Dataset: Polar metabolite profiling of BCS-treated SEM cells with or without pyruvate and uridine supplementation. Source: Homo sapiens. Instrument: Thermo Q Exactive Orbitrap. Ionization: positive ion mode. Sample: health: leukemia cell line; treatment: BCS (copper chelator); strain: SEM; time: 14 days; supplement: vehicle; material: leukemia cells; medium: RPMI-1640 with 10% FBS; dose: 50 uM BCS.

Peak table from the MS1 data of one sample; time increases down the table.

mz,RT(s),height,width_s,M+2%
140.971,1101,2.5e5,19,-
420.330,1101,1.9e5,116,-
234.133,1101,1.5e5,105,-
89.059,1101,9.9e4,102,-
123.055,1101,7.7e4,102,-
120.055,1101,7.1e4,107,-
136.112,1101,6.0e4,93,-
684.789,1101,5.9e4,7,-
308.884,1101,5.9e4,10,-
247.166,1101,5.0e4,67,-
183.101,1101,4.8e4,99,-
139.111,1101,4.8e4,99,-
719.738,1101,4.8e4,7,-
206.943,1101,4.8e4,7,-
546.802,1103,1.8e5,11,-
608.800,1103,1.7e5,9,-
652.761,1103,1.6e5,9,-
692.777,1103,1.5e5,9,-
630.779,1103,1.5e5,11,-
144.920,1103,1.1e5,6,-
736.743,1103,1.0e5,9,-
780.704,1103,8.1e4,8,-
167.106,1103,6.7e4,104,-
838.755,1103,5.6e4,6,-
205.190,1103,4.5e4,11,-
502.811,1104,4.2e5,11,-
418.854,1104,3.7e5,12,-
568.780,1104,3.6e5,11,-
440.836,1104,2.9e5,11,-
480.854,1104,1.9e5,12,-
608.774,1104,1.8e5,12,-
502.837,1104,1.8e5,12,-
524.819,1104,1.7e5,9,-
674.739,1104,1.6e5,11,-
586.818,1104,1.6e5,11,-
670.799,1104,1.4e5,8,-
144.921,1104,1.3e5,12,-
542.856,1104,1.2e5,9,-
564.835,1104,1.2e5,11,-
714.761,1104,9.3e4,9,-
398.844,1104,6.4e4,9,-
758.721,1104,5.1e4,8,-
336.870,1104,5.0e4,9,-
112.039,1104,4.6e4,105,-
334.872,1106,6.1e5,11,-
224.912,1106,3.9e5,11,-
312.891,1106,2.9e5,11,-
268.901,1106,2.2e5,11,-
330.875,1106,1.9e5,11,-
436.838,1106,1.5e5,9,-
396.871,1106,1.4e5,11,-
648.816,1106,9.9e4,9,-
820.724,1106,9.3e4,8,-
624.744,1106,9.3e4,6,-
412.820,1107,4.7e5,9,-
478.792,1107,3.5e5,9,-
186.918,1107,1.9e5,11,-
518.785,1107,1.9e5,8,-
584.755,1107,1.9e5,8,-
456.810,1107,1.6e5,8,-
228.909,1107,1.6e5,11,-
496.829,1107,1.3e5,8,-
646.753,1107,1.1e5,6,-
540.793,1107,1.0e5,8,-
562.772,1107,9.2e4,8,-
690.715,1107,8.6e4,8,-
192.138,1107,8.4e4,105,-
668.735,1107,7.8e4,6,-
558.827,1107,7.7e4,6,-
414.004,1107,7.7e4,102,-
624.770,1107,7.2e4,6,-
580.809,1107,6.5e4,6,-
414.818,1107,6.4e4,8,-
686.770,1107,5.9e4,6,-
708.752,1107,5.9e4,6,-
602.792,1107,5.8e4,6,-
346.849,1107,5.7e4,6,-
664.788,1107,5.5e4,15,-
730.735,1107,5.1e4,6,-
372.827,1109,6.3e5,9,-
350.846,1109,2.8e5,9,-
434.828,1109,1.5e5,11,-
600.730,1109,1.3e5,6,-
534.759,1109,1.2e5,6,-
240.885,1109,9.6e4,12,-
518.810,1109,8.0e4,8,-
662.728,1109,7.8e4,6,-
144.973,1109,5.8e4,9,-
578.747,1109,5.6e4,6,-
196.937,1109,5.5e4,12,-
556.764,1109,5.4e4,6,-
640.745,1109,5.3e4,6,-
700.682,1109,4.3e4,6,-
428.793,1110,2.8e5,9,-
494.766,1110,2.3e5,8,-
80.953,1110,1.7e5,18,-
450.802,1110,1.4e5,9,-
472.784,1110,1.3e5,6,-
328.864,1110,1.2e5,9,-
144.932,1110,1.1e5,14,-
160.893,1110,1.0e5,9,-
244.883,1110,9.6e4,14,-
512.803,1110,8.5e4,8,-
616.700,1110,8.0e4,6,-
550.734,1110,7.2e4,8,-
430.792,1110,6.7e4,6,-
534.785,1110,6.3e4,9,-
574.801,1110,6.0e4,8,-
412.845,1110,5.8e4,9,-
596.784,1110,5.1e4,6,-
284.875,1110,5.0e4,8,-
124.039,1110,4.2e4,95,-
388.801,1112,4.2e5,9,-
366.819,1112,2.0e5,11,-
202.892,1112,2.0e5,12,-
444.768,1112,1.9e5,9,-
324.828,1112,1.7e5,11,-
510.740,1112,1.7e5,9,-
488.758,1112,8.4e4,9,-
390.799,1112,8.4e4,8,-
428.819,1112,7.8e4,8,-
550.759,1112,6.1e4,9,-
572.738,1112,5.7e4,6,-
368.817,1112,5.6e4,12,-
632.675,1112,5.5e4,11,-
612.753,1112,4.8e4,8,-
634.737,1112,4.5e4,6,-
734.692,1112,4.4e4,6,-
116.070,1112,4.2e4,98,-
404.775,1113,2.6e5,12,-
344.838,1113,1.4e5,12,-
526.714,1113,1.3e5,9,-
399.248,1113,1.2e5,105,-
466.775,1113,1.0e5,14,-
528.777,1113,9.0e4,9,-
406.773,1113,8.5e4,8,-
164.897,1113,7.5e4,15,-
156.945,1113,6.6e4,18,-
590.775,1113,6.0e4,12,-
446.766,1113,5.9e4,11,-
566.704,1113,5.7e4,8,-
528.712,1113,5.2e4,9,-
710.647,1113,4.5e4,9,-
712.708,1113,4.3e4,9,-
648.649,1113,4.1e4,11,-
338.804,1115,4.9e5,14,-
340.802,1115,1.3e5,14,-
460.742,1115,1.2e5,12,-
444.793,1115,1.2e5,12,-
542.689,1115,1.1e5,12,-
160.908,1115,1.0e5,14,-
482.750,1115,9.3e4,20,-
136.062,1115,9.2e4,105,-
160.907,1115,8.9e4,15,-
504.733,1115,8.5e4,12,-
176.866,1115,6.2e4,6,-
666.686,1115,6.2e4,11,-
766.637,1115,6.1e4,15,-
628.729,1115,5.4e4,14,-
176.881,1115,5.2e4,19,-
544.687,1115,5.0e4,9,-
604.687,1115,5.0e4,9,-
566.730,1115,4.8e4,15,-
664.623,1115,4.8e4,9,-
462.740,1115,4.8e4,11,-
238.890,1115,4.5e4,20,-
688.664,1115,4.3e4,8,-
382.793,1116,2.4e5,15,-
260.857,1116,2.4e5,17,-
218.865,1116,2.3e5,14,-
420.749,1116,2.2e5,15,-
360.812,1116,1.3e5,19,-
544.751,1116,9.4e4,17,-
422.747,1116,7.5e4,12,-
520.707,1116,7.3e4,26,-
644.703,1116,7.0e4,19,-
176.883,1116,6.9e4,15,-
384.791,1116,5.9e4,15,-
322.856,1116,4.6e4,14,-
728.684,1116,4.5e4,9,-
582.678,1116,4.4e4,9,-
302.808,1116,4.3e4,15,-
362.810,1116,4.1e4,17,-
96.927,1118,6.0e5,20,-
354.778,1118,3.3e5,20,-
460.768,1118,1.2e5,17,-
160.895,1118,1.0e5,8,-
560.722,1118,9.6e4,23,-
558.659,1118,9.0e4,23,-
262.855,1118,7.5e4,11,-
400.765,1118,7.4e4,23,-
582.705,1118,7.2e4,19,-
606.750,1118,6.5e4,12,-
438.721,1118,5.5e4,25,-
682.655,1118,5.2e4,23,-
782.612,1118,5.0e4,23,-
620.658,1118,4.3e4,25,-
546.750,1118,4.1e4,11,-
744.659,1118,4.1e4,25,-
398.767,1120,2.2e5,19,-
